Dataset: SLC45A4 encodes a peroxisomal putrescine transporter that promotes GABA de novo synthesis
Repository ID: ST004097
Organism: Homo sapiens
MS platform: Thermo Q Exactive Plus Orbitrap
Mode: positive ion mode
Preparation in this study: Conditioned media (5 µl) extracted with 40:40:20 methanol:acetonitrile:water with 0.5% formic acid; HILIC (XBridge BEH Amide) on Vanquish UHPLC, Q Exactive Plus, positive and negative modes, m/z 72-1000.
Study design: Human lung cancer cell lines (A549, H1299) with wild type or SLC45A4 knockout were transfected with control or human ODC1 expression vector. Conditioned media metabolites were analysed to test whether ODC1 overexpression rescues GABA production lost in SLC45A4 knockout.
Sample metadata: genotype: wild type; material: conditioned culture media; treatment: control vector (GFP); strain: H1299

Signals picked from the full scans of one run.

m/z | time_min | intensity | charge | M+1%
537.879 | 0.91 | 4.7e5 | - | -
554.906 | 0.95 | 1.6e6 | 1 | 19
571.933 | 0.95 | 1.2e6 | - | -
554.906 | 1.04 | 8.3e6 | 1 | 18
571.933 | 1.04 | 6.2e6 | 1 | 19
537.879 | 1.04 | 2.3e6 | 1 | 18
578.906 | 1.04 | 2.0e6 | 1 | 22
552.911 | 1.04 | 1.6e6 | 1 | 16
569.938 | 1.04 | 1.2e6 | 1 | 15
597.913 | 1.04 | 8.1e5 | 1 | 19
614.939 | 1.04 | 6.9e5 | 1 | 18
535.884 | 1.04 | 4.3e5 | 1 | 15
337.277 | 1.14 | 5.6e5 | - | -
228.196 | 1.16 | 1.2e6 | 1 | 13
226.180 | 1.16 | 9.9e5 | 1 | 14
658.526 | 1.16 | 5.4e5 | 1 | 43
700.573 | 1.16 | 4.9e5 | 1 | 43
338.285 | 1.16 | 4.4e5 | 1 | 30
672.542 | 1.16 | 4.3e5 | 1 | 46
369.125 | 1.17 | 2.6e6 | 1 | 22
686.557 | 1.17 | 1.3e6 | 1 | 41
386.152 | 1.17 | 1.2e6 | 1 | 23
427.179 | 1.17 | 9.2e5 | 1 | 22
714.588 | 1.17 | 9.2e5 | 1 | 47
444.380 | 1.17 | 7.6e5 | 1 | 19
244.191 | 1.17 | 7.4e5 | 1 | 15
505.328 | 1.18 | 4.3e5 | - | -
393.286 | 1.19 | 1.6e7 | 1 | 24
376.260 | 1.19 | 2.4e6 | 1 | 24
400.306 | 1.19 | 1.8e6 | 1 | 25
504.324 | 1.19 | 1.3e6 | - | -
356.280 | 1.19 | 8.1e5 | - | -
398.242 | 1.19 | 4.8e5 | - | -
532.385 | 1.20 | 3.7e6 | 1 | 31
488.359 | 1.20 | 3.5e6 | 1 | 28
680.481 | 1.20 | 3.1e6 | 1 | 47
444.332 | 1.20 | 3.0e6 | 1 | 26
434.313 | 1.20 | 2.2e6 | 1 | 24
721.507 | 1.20 | 1.3e6 | 1 | 57
421.318 | 1.20 | 1.0e6 | 1 | 23
432.239 | 1.21 | 1.1e6 | 1 | 28
576.411 | 1.22 | 3.6e6 | 1 | 32
620.437 | 1.22 | 3.3e6 | 1 | 35
664.463 | 1.22 | 2.8e6 | 1 | 36
473.265 | 1.22 | 1.0e6 | - | -
663.454 | 1.22 | 7.1e5 | - | -
415.212 | 1.22 | 5.2e5 | 1 | 28
708.489 | 1.22 | 1.8e6 | 1 | 39
752.516 | 1.22 | 1.1e6 | 1 | 42
554.906 | 1.23 | 9.3e6 | 1 | 19
571.933 | 1.23 | 7.2e6 | 1 | 20
537.879 | 1.23 | 2.6e6 | 1 | 19
578.906 | 1.23 | 2.2e6 | 1 | 22
552.911 | 1.23 | 1.7e6 | - | -
360.363 | 1.23 | 1.7e6 | 1 | 28
569.937 | 1.23 | 1.3e6 | - | -
597.912 | 1.23 | 8.4e5 | - | -
614.939 | 1.23 | 8.4e5 | 1 | 19
535.884 | 1.23 | 5.2e5 | - | -
576.911 | 1.23 | 4.4e5 | - | -
332.331 | 1.23 | 3.7e6 | 1 | 24
796.542 | 1.23 | 6.2e5 | 1 | 46
304.300 | 1.26 | 7.4e5 | 1 | 25
313.322 | 1.26 | 3.8e6 | 1 | 21
288.290 | 1.26 | 5.8e5 | 1 | 18
578.906 | 1.35 | 1.4e6 | 1 | 21
152.203 | 1.38 | 1.4e6 | - | -
206.078 | 1.39 | 4.3e5 | - | -
222.055 | 1.42 | 1.3e6 | - | -
165.051 | 1.42 | 3.4e6 | 1 | 5
443.233 | 1.42 | 5.8e5 | 1 | 32
181.029 | 1.43 | 9.2e6 | 1 | 7
140.002 | 1.43 | 1.6e6 | - | -
200.023 | 1.43 | 1.8e6 | - | -
152.203 | 1.43 | 1.7e6 | 1 | 4
150.179 | 1.43 | 4.9e5 | - | -
146.165 | 1.44 | 6.6e6 | 1 | 8
118.087 | 1.44 | 5.5e6 | 1 | 6
241.050 | 1.44 | 1.7e6 | 1 | 10
151.197 | 1.44 | 6.8e5 | - | -
176.140 | 1.44 | 6.1e5 | 1 | 9
217.105 | 1.44 | 5.4e5 | - | -
175.001 | 1.45 | 1.1e6 | - | -
222.005 | 1.45 | 9.5e5 | 1 | 7
225.072 | 1.45 | 5.6e5 | - | -
184.046 | 1.45 | 4.3e5 | - | -
173.079 | 1.53 | 4.5e5 | - | -
152.203 | 1.56 | 1.2e6 | - | -
152.203 | 1.61 | 8.1e5 | - | -
571.933 | 1.63 | 1.6e7 | 1 | 20
554.906 | 1.63 | 1.4e7 | 1 | 19
537.879 | 1.63 | 3.5e6 | 1 | 18
569.937 | 1.63 | 3.0e6 | 1 | 18
552.911 | 1.63 | 2.6e6 | 1 | 16
578.906 | 1.63 | 2.1e6 | 1 | 24
614.939 | 1.63 | 1.3e6 | 1 | 21
597.913 | 1.63 | 1.0e6 | 1 | 21
588.959 | 1.63 | 9.6e5 | 1 | 19
535.883 | 1.63 | 6.3e5 | 1 | 18
595.934 | 1.63 | 5.8e5 | 1 | 24
619.882 | 1.63 | 5.2e5 | 1 | 21
554.906 | 1.80 | 3.0e7 | 1 | 20
571.933 | 1.80 | 2.4e7 | 1 | 20
537.879 | 1.80 | 8.6e6 | 1 | 19
578.906 | 1.80 | 7.3e6 | 1 | 22
552.911 | 1.80 | 5.7e6 | 1 | 17
569.937 | 1.80 | 4.6e6 | 1 | 17
597.912 | 1.80 | 2.4e6 | 1 | 19
614.939 | 1.80 | 2.1e6 | 1 | 22
535.884 | 1.80 | 1.6e6 | 1 | 17
576.911 | 1.80 | 1.5e6 | 1 | 19
588.959 | 1.80 | 1.1e6 | 1 | 19
619.882 | 1.80 | 8.1e5 | 1 | 22
595.934 | 1.80 | 1.6e6 | 1 | 21
362.226 | 1.80 | 5.0e5 | - | -
244.094 | 1.91 | 4.8e5 | - | -
383.204 | 1.93 | 9.9e5 | 1 | 20
242.079 | 1.93 | 5.9e5 | - | -
361.222 | 1.93 | 2.5e6 | - | -
193.144 | 1.93 | 7.7e5 | - | -
208.170 | 1.93 | 5.6e5 | 1 | 15
225.052 | 1.93 | 4.2e5 | - | -
114.092 | 1.96 | 7.4e5 | 1 | 7
251.186 | 1.96 | 5.2e5 | 1 | 15
203.068 | 1.98 | 6.2e5 | 1 | 11
263.160 | 1.98 | 5.4e5 | 1 | 11
310.202 | 1.98 | 8.3e5 | 1 | 27
244.264 | 1.98 | 4.2e5 | 1 | 16
123.056 | 2.00 | 2.7e6 | 1 | 7
169.134 | 2.00 | 2.5e6 | 1 | 10
443.233 | 2.00 | 1.7e6 | 1 | 30
130.159 | 2.00 | 1.1e6 | 1 | 9
309.127 | 2.00 | 1.2e7 | 1 | 15
195.123 | 2.00 | 3.4e6 | 1 | 9
300.202 | 2.00 | 1.9e6 | 1 | 13
256.176 | 2.00 | 1.7e6 | 1 | 11
239.149 | 2.00 | 1.6e6 | 1 | 9
344.228 | 2.00 | 1.6e6 | 1 | 15
388.254 | 2.00 | 1.3e6 | 1 | 17
432.281 | 2.00 | 1.0e6 | 1 | 21
476.307 | 2.00 | 9.2e5 | 1 | 22
496.340 | 2.00 | 8.1e5 | 1 | 27
520.333 | 2.00 | 7.7e5 | 1 | 25
367.180 | 2.00 | 7.5e5 | 1 | 19
212.150 | 2.00 | 6.1e5 | - | -
564.360 | 2.00 | 6.0e5 | 1 | 26
524.372 | 2.00 | 4.9e5 | 1 | 32
202.084 | 2.00 | 4.8e5 | - | -
608.386 | 2.00 | 4.5e5 | 1 | 25
560.328 | 2.00 | 4.1e5 | 1 | 25
331.109 | 2.01 | 8.4e5 | 1 | 16
217.105 | 2.01 | 6.3e5 | - | -
124.087 | 2.02 | 4.1e5 | - | -
202.180 | 2.04 | 8.0e5 | 1 | 15
173.079 | 2.05 | 5.0e5 | - | -
554.906 | 2.05 | 1.5e7 | 1 | 19
537.879 | 2.05 | 4.3e6 | 1 | 19
578.906 | 2.05 | 3.8e6 | 1 | 23
552.911 | 2.05 | 2.9e6 | 1 | 17
597.913 | 2.05 | 1.3e6 | 1 | 21
535.884 | 2.05 | 8.6e5 | - | -
576.911 | 2.05 | 7.6e5 | - | -
595.934 | 2.05 | 7.0e5 | - | -
571.933 | 2.13 | 1.1e7 | 1 | 20
569.937 | 2.13 | 2.1e6 | 1 | 17
614.939 | 2.13 | 1.3e6 | - | -
588.959 | 2.13 | 5.0e5 | 1 | 18
571.933 | 2.21 | 9.8e6 | 1 | 20
578.906 | 2.21 | 2.8e6 | 1 | 22
555.909 | 2.21 | 2.4e6 | - | -
569.937 | 2.21 | 1.9e6 | 1 | 18
597.913 | 2.21 | 1.1e6 | 1 | 20
614.939 | 2.21 | 1.1e6 | 1 | 21
538.881 | 2.21 | 6.8e5 | - | -
595.933 | 2.21 | 5.3e5 | 1 | 19
576.911 | 2.21 | 5.2e5 | 1 | 20
588.959 | 2.21 | 4.6e5 | - | -
554.906 | 2.28 | 1.2e7 | 1 | 19
571.933 | 2.28 | 9.5e6 | 1 | 20
537.879 | 2.28 | 3.5e6 | 1 | 18
578.906 | 2.28 | 2.9e6 | 1 | 22
552.911 | 2.28 | 2.3e6 | 1 | 19
569.937 | 2.28 | 1.7e6 | 1 | 17
597.913 | 2.28 | 1.1e6 | 1 | 20
614.939 | 2.28 | 1.1e6 | 1 | 20
535.884 | 2.28 | 6.6e5 | - | -
595.934 | 2.28 | 5.1e5 | 1 | 17
576.911 | 2.28 | 5.0e5 | 1 | 24
588.959 | 2.28 | 4.3e5 | - | -
171.085 | 2.32 | 5.5e5 | - | -
170.081 | 2.34 | 6.5e6 | - | -
554.906 | 2.37 | 1.0e7 | 1 | 19
571.933 | 2.37 | 8.3e6 | 1 | 20
537.879 | 2.37 | 2.9e6 | 1 | 17
578.906 | 2.37 | 2.3e6 | 1 | 21
552.911 | 2.37 | 2.0e6 | 1 | 18
569.937 | 2.37 | 1.5e6 | 1 | 18
614.939 | 2.37 | 8.3e5 | 1 | 25
597.913 | 2.37 | 7.9e5 | 1 | 25
535.884 | 2.37 | 5.1e5 | - | -
576.911 | 2.37 | 4.5e5 | 1 | 18
595.934 | 2.37 | 4.1e5 | 1 | 27
146.165 | 2.43 | 7.6e5 | - | -
537.879 | 2.44 | 3.5e6 | 1 | 18
552.911 | 2.44 | 2.4e6 | 1 | 16
535.884 | 2.44 | 6.8e5 | 1 | 17
554.906 | 2.45 | 1.3e7 | 1 | 20
571.933 | 2.45 | 1.0e7 | 1 | 20
578.906 | 2.45 | 3.0e6 | 1 | 21
569.938 | 2.45 | 2.0e6 | 1 | 17
597.913 | 2.45 | 9.1e5 | 1 | 31
614.939 | 2.45 | 8.9e5 | 1 | 34
576.911 | 2.45 | 5.7e5 | 1 | 21
595.935 | 2.45 | 5.4e5 | 1 | 20
588.959 | 2.45 | 4.4e5 | 1 | 19
554.906 | 2.52 | 1.3e7 | 1 | 19
571.933 | 2.52 | 1.0e7 | 1 | 20
537.879 | 2.52 | 3.7e6 | 1 | 17
578.906 | 2.52 | 3.1e6 | 1 | 21
552.911 | 2.52 | 2.6e6 | 1 | 16
569.938 | 2.52 | 2.0e6 | 1 | 19
597.913 | 2.52 | 1.1e6 | 1 | 23
614.939 | 2.52 | 1.1e6 | 1 | 22
535.884 | 2.52 | 6.9e5 | - | -
595.935 | 2.52 | 5.8e5 | 1 | 22
576.911 | 2.52 | 5.7e5 | 1 | 19
588.959 | 2.52 | 4.8e5 | 1 | 22
619.883 | 2.52 | 4.1e5 | 1 | 21
554.906 | 2.59 | 1.3e7 | 1 | 19
571.933 | 2.59 | 1.1e7 | 1 | 19
537.879 | 2.59 | 3.7e6 | 1 | 19
578.906 | 2.59 | 3.1e6 | 1 | 21
552.911 | 2.59 | 2.5e6 | 1 | 17
569.938 | 2.59 | 2.0e6 | 1 | 17
597.913 | 2.59 | 1.2e6 | 1 | 21
614.939 | 2.59 | 1.2e6 | 1 | 21
535.884 | 2.59 | 6.8e5 | - | -
595.934 | 2.59 | 6.2e5 | 1 | 18
576.911 | 2.59 | 5.7e5 | 1 | 19
588.959 | 2.59 | 4.6e5 | 1 | 18
554.906 | 2.65 | 1.6e7 | 1 | 20
571.933 | 2.65 | 1.3e7 | 1 | 19
537.879 | 2.65 | 4.5e6 | 1 | 19
578.906 | 2.65 | 3.8e6 | 1 | 21
552.911 | 2.65 | 3.1e6 | 1 | 15
569.937 | 2.65 | 2.4e6 | 1 | 17
597.913 | 2.65 | 1.5e6 | 1 | 20
614.939 | 2.65 | 1.4e6 | 1 | 22
535.884 | 2.65 | 8.5e5 | 1 | 18
576.911 | 2.65 | 7.1e5 | 1 | 19
595.934 | 2.65 | 7.0e5 | 1 | 22
588.959 | 2.65 | 5.8e5 | 1 | 23
619.882 | 2.65 | 4.5e5 | 1 | 22
554.906 | 2.72 | 1.7e7 | 1 | 20
571.933 | 2.72 | 1.3e7 | 1 | 20
537.879 | 2.72 | 4.7e6 | 1 | 18
578.906 | 2.72 | 3.9e6 | 1 | 21
552.911 | 2.72 | 3.1e6 | 1 | 17
569.937 | 2.72 | 2.5e6 | 1 | 18
597.913 | 2.72 | 1.5e6 | 1 | 20
614.939 | 2.72 | 1.5e6 | 1 | 22
535.884 | 2.72 | 8.5e5 | 1 | 19
595.934 | 2.72 | 8.2e5 | 1 | 19
576.911 | 2.72 | 6.9e5 | 1 | 21
588.959 | 2.72 | 5.9e5 | 1 | 19
619.883 | 2.72 | 5.1e5 | 1 | 21
137.046 | 2.77 | 5.5e5 | - | -
554.906 | 2.79 | 1.6e7 | 1 | 20
571.933 | 2.79 | 1.3e7 | 1 | 21
537.879 | 2.79 | 4.3e6 | 1 | 18
578.906 | 2.79 | 3.7e6 | 1 | 21
552.911 | 2.79 | 3.0e6 | 1 | 17
569.937 | 2.79 | 2.4e6 | 1 | 17
597.913 | 2.79 | 1.3e6 | 1 | 20
614.939 | 2.79 | 1.3e6 | 1 | 22
535.884 | 2.79 | 8.3e5 | 1 | 18
595.935 | 2.79 | 7.4e5 | 1 | 22
576.911 | 2.79 | 7.0e5 | 1 | 21
588.959 | 2.79 | 5.5e5 | 1 | 21
619.883 | 2.79 | 4.5e5 | 1 | 25
554.906 | 2.85 | 1.3e7 | 1 | 20
571.933 | 2.85 | 1.1e7 | 1 | 20
537.879 | 2.85 | 3.7e6 | 1 | 19
578.906 | 2.85 | 3.2e6 | 1 | 21
552.911 | 2.85 | 2.6e6 | 1 | 17
569.938 | 2.85 | 2.0e6 | 1 | 17
614.939 | 2.85 | 1.2e6 | 1 | 20
597.913 | 2.85 | 1.1e6 | 1 | 23
535.884 | 2.85 | 6.9e5 | 1 | 19
576.911 | 2.85 | 6.0e5 | 1 | 20
595.934 | 2.85 | 5.9e5 | 1 | 24
588.959 | 2.85 | 5.4e5 | 1 | 18
554.906 | 2.92 | 1.6e7 | 1 | 19
571.933 | 2.92 | 1.3e7 | 1 | 20
537.879 | 2.92 | 4.6e6 | 1 | 18
578.906 | 2.92 | 3.7e6 | 1 | 22
552.911 | 2.92 | 3.0e6 | 1 | 17
569.937 | 2.92 | 2.4e6 | 1 | 18
597.913 | 2.92 | 1.4e6 | 1 | 19
614.939 | 2.92 | 1.4e6 | 1 | 21
535.884 | 2.92 | 7.7e5 | 1 | 20
595.935 | 2.92 | 7.7e5 | 1 | 19
576.911 | 2.92 | 6.8e5 | 1 | 22
588.959 | 2.92 | 6.0e5 | 1 | 19
619.883 | 2.92 | 4.6e5 | 1 | 22
139.050 | 2.94 | 5.2e5 | - | -
552.911 | 2.99 | 2.8e6 | 1 | 16
597.913 | 2.99 | 1.3e6 | 1 | 21
554.906 | 2.99 | 1.5e7 | 1 | 19
571.933 | 2.99 | 1.2e7 | 1 | 20
537.879 | 2.99 | 4.1e6 | 1 | 18
578.906 | 2.99 | 3.4e6 | 1 | 21
569.937 | 2.99 | 2.2e6 | 1 | 17
614.939 | 2.99 | 1.3e6 | 1 | 22
535.884 | 2.99 | 7.7e5 | - | -
576.911 | 2.99 | 6.3e5 | 1 | 19
595.933 | 2.99 | 5.9e5 | 1 | 24
588.959 | 2.99 | 5.1e5 | 1 | 18
619.883 | 2.99 | 4.4e5 | - | -
554.906 | 3.05 | 1.6e7 | 1 | 20
571.933 | 3.05 | 1.2e7 | 1 | 20
537.879 | 3.05 | 4.3e6 | 1 | 18
578.906 | 3.05 | 3.6e6 | 1 | 21
552.911 | 3.05 | 2.9e6 | 1 | 16
569.937 | 3.05 | 2.3e6 | 1 | 17
614.939 | 3.05 | 1.3e6 | 1 | 20
597.912 | 3.05 | 1.2e6 | 1 | 21
535.884 | 3.05 | 8.0e5 | 1 | 17
576.911 | 3.05 | 6.5e5 | 1 | 22
595.934 | 3.05 | 7.0e5 | 1 | 19
588.959 | 3.05 | 5.5e5 | 1 | 20
210.134 | 3.09 | 9.9e5 | 1 | 10
554.906 | 3.12 | 1.3e7 | 1 | 19
571.933 | 3.12 | 1.1e7 | 1 | 20
537.879 | 3.12 | 3.6e6 | 1 | 18
578.906 | 3.12 | 3.0e6 | 1 | 22
552.911 | 3.12 | 2.5e6 | 1 | 16
569.937 | 3.12 | 2.1e6 | 1 | 17
614.939 | 3.12 | 8.7e5 | 1 | 20
597.913 | 3.12 | 8.4e5 | 1 | 19
535.884 | 3.12 | 6.6e5 | 1 | 17
576.911 | 3.12 | 5.9e5 | 1 | 18
595.934 | 3.12 | 5.3e5 | 1 | 22
588.959 | 3.12 | 4.7e5 | - | -
186.062 | 3.16 | 6.8e5 | 1 | 6
554.906 | 3.18 | 1.0e7 | 1 | 19
571.933 | 3.18 | 8.4e6 | 1 | 19
537.879 | 3.18 | 2.7e6 | 1 | 17
578.906 | 3.18 | 2.3e6 | 1 | 21
552.911 | 3.18 | 1.9e6 | 1 | 16
569.937 | 3.18 | 1.6e6 | 1 | 16
614.939 | 3.18 | 5.3e5 | 1 | 19
535.884 | 3.18 | 5.0e5 | 1 | 19
576.911 | 3.18 | 4.8e5 | 1 | 16
597.913 | 3.18 | 4.7e5 | 1 | 23
554.906 | 3.25 | 8.2e6 | 1 | 19
571.933 | 3.25 | 6.8e6 | 1 | 20
537.879 | 3.25 | 2.1e6 | 1 | 22
578.906 | 3.25 | 1.9e6 | 1 | 23
552.911 | 3.25 | 1.5e6 | 1 | 17
569.937 | 3.25 | 1.3e6 | 1 | 17
713.067 | 3.25 | 1.0e6 | - | -
711.070 | 3.25 | 8.8e5 | 1 | 13
715.064 | 3.25 | 8.2e5 | 1 | 9
709.073 | 3.25 | 4.4e5 | - | -
554.906 | 3.33 | 1.3e7 | 1 | 19
571.933 | 3.33 | 1.1e7 | 1 | 20
537.879 | 3.33 | 3.7e6 | 1 | 18
578.906 | 3.33 | 3.1e6 | 1 | 21
552.911 | 3.33 | 2.6e6 | 1 | 16
569.937 | 3.33 | 2.1e6 | 1 | 17
597.913 | 3.33 | 6.9e5 | - | -
535.884 | 3.33 | 6.7e5 | 1 | 18
614.939 | 3.33 | 6.5e5 | 1 | 20
595.934 | 3.33 | 6.0e5 | 1 | 17
576.911 | 3.33 | 5.7e5 | 1 | 22
588.959 | 3.33 | 5.1e5 | 1 | 18
576.911 | 3.38 | 5.4e5 | - | -
595.934 | 3.38 | 4.5e5 | - | -
112.051 | 3.42 | 1.1e6 | 1 | 5
89.035 | 3.42 | 9.9e5 | - | -
231.063 | 3.43 | 6.2e5 | - | -
122.082 | 3.44 | 7.3e5 | - | -
554.907 | 3.45 | 1.3e7 | 1 | 19
571.933 | 3.45 | 1.1e7 | 1 | 20
537.879 | 3.45 | 3.7e6 | 1 | 19
578.906 | 3.45 | 3.1e6 | 1 | 20
552.911 | 3.45 | 2.5e6 | 1 | 18
569.938 | 3.45 | 2.0e6 | 1 | 16
154.073 | 3.45 | 9.9e5 | 1 | 6
597.913 | 3.45 | 8.8e5 | 1 | 18
614.940 | 3.45 | 8.3e5 | 1 | 21
535.884 | 3.45 | 6.8e5 | 1 | 18
576.911 | 3.45 | 5.7e5 | - | -
595.935 | 3.45 | 5.3e5 | 1 | 20
588.960 | 3.45 | 5.1e5 | 1 | 18
205.097 | 3.47 | 1.1e6 | - | -
159.092 | 3.50 | 4.1e5 | - | -
173.079 | 3.52 | 5.8e5 | - | -
554.906 | 3.53 | 2.2e7 | 1 | 20
